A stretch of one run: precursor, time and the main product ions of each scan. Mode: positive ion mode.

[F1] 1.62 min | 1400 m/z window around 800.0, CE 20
130.063(0.52)
148.055(0.65)
163.071(0.89)
182.095(1.00)

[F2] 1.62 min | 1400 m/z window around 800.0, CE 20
163.076(0.56)
182.077(0.19)
182.094(1.00)
182.104(0.82)

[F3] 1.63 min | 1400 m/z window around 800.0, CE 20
130.062(0.58)
148.057(0.36)
163.070(0.49)
163.080(0.38)
182.096(1.00)

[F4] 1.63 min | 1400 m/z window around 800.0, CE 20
118.097(0.48)
163.077(0.44)
182.082(0.22)
182.100(1.00)

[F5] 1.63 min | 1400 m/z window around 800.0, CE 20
130.060(0.42)
163.074(0.50)
182.096(1.00)

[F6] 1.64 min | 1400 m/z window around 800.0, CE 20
148.059(0.42)
163.073(0.30)
182.095(1.00)

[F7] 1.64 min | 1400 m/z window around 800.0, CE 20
163.072(0.60)
182.077(0.24)
182.094(1.00)

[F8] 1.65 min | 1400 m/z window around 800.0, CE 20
163.075(0.39)
182.098(1.00)

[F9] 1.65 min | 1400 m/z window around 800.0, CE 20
163.074(0.62)
182.096(1.00)

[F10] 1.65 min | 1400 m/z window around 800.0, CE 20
163.073(0.60)
182.096(1.00)

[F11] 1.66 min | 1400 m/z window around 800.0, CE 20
163.069(0.30)
163.077(0.31)
182.098(1.00)

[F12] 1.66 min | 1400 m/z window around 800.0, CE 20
148.057(0.59)
163.072(0.57)
163.080(0.43)
182.096(1.00)
182.109(0.29)

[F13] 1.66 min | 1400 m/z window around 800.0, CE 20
163.073(0.48)
182.098(1.00)

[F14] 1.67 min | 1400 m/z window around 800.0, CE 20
148.057(0.24)
163.074(0.34)
182.095(1.00)

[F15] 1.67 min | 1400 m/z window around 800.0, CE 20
182.097(1.00)

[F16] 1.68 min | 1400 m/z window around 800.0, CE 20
148.060(0.30)
163.073(0.52)
182.096(1.00)

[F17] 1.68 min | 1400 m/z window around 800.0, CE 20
163.077(0.22)
182.078(0.22)
182.096(1.00)

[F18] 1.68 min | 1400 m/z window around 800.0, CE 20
163.076(0.34)
182.097(1.00)

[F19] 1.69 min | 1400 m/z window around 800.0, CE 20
163.069(0.15)
163.075(0.22)
182.082(0.24)
182.095(1.00)

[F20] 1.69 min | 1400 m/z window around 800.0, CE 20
163.075(0.23)
182.099(1.00)

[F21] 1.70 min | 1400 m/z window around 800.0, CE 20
163.071(0.28)
182.096(1.00)

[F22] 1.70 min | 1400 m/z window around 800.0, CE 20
163.074(0.23)
182.096(1.00)

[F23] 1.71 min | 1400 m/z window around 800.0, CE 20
163.073(0.28)
182.095(1.00)

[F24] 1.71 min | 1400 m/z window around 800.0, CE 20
182.096(1.00)

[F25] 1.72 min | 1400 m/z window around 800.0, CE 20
163.073(0.19)
182.097(1.00)

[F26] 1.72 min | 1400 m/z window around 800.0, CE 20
163.073(0.22)
182.080(0.26)
182.098(1.00)

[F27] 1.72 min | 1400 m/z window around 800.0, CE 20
182.076(0.18)
182.095(1.00)
182.104(0.87)

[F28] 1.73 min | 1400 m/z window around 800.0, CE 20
182.098(1.00)
183.098(0.24)

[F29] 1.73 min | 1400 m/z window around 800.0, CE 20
182.097(1.00)

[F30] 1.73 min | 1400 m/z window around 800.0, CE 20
163.074(0.30)
182.098(1.00)

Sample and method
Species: Centella asiatica
MS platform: Waters Synapt-XS
Callus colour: purple
Material: callus
Extract: methanol
Treatment: white LED light
Method: HSS T3 C18 reversed phase, positive ESI, Synapt XS
This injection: callus type: Centella purple callus
Dataset: Reprogramming the metabolome of Centella asiatica (L.) Urban callus: Profiling of newly synthesized cryptic anthocyanins triggered by LED light exposure
Accession: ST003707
